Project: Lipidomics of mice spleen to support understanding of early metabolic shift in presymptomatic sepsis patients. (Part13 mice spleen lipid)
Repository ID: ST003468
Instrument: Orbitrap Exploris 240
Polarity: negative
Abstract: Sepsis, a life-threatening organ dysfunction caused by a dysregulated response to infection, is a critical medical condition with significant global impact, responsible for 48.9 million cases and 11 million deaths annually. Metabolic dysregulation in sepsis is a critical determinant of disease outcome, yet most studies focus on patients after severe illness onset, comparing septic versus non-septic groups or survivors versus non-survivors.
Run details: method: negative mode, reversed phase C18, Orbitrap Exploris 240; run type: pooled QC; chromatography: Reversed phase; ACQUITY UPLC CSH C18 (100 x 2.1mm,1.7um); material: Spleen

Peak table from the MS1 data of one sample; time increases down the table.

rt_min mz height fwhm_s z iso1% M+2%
14.21 1336.303 7.6e5 3 - - -
14.21 595.100 7.4e5 8 1 48 -
14.21 1420.244 7.4e5 7 1 95 86
14.21 203.074 6.6e5 4 - - -
14.21 1191.101 5.3e5 3 1 74 103
14.21 1473.124 5.1e5 5 - - -
14.21 671.099 4.9e5 10 - - -
14.21 1439.184 4.9e5 8 - - -
14.21 729.178 4.8e5 5 1 56 -
14.21 672.100 4.5e5 5 1 60 -
14.21 949.163 4.4e5 6 - - -
14.21 803.196 4.0e5 5 1 73 85
14.21 330.338 3.7e5 3 - - -
14.21 1267.139 3.6e5 7 - - -
14.21 1433.118 3.3e5 10 - - -
14.21 315.058 3.2e5 3 - - -
14.21 1316.198 3.2e5 7 - - -
14.21 1284.101 2.9e5 18 - - -
14.21 1438.161 2.8e5 4 - - -
14.22 1101.271 2.2e6 4 1 56 31
14.22 298.047 2.1e6 4 - - -
14.22 1099.272 1.8e6 4 1 101 -
14.22 1323.116 1.8e6 4 1 73 55
14.22 1321.537 1.7e6 4 1 106 -
14.22 203.087 1.6e6 4 - - -
14.22 299.044 1.5e6 4 - - -
14.22 1322.496 1.4e6 4 1 102 -
14.22 1413.150 1.2e6 5 - - -
14.22 1321.122 1.2e6 3 - - -
14.22 747.136 1.1e6 6 - - -
14.22 1474.124 7.5e5 6 1 108 87
14.22 378.918 7.2e5 7 - - -
14.22 1366.215 5.8e5 4 - - -
14.22 330.838 5.6e5 3 2 55 -
14.22 1357.298 5.1e5 3 - - -
14.22 330.589 4.9e5 4 - - -
14.22 950.165 4.8e5 8 - - -
14.22 1379.236 4.7e5 14 - - -
14.22 1376.247 4.6e5 3 1 95 -
14.22 331.088 4.6e5 3 - - -
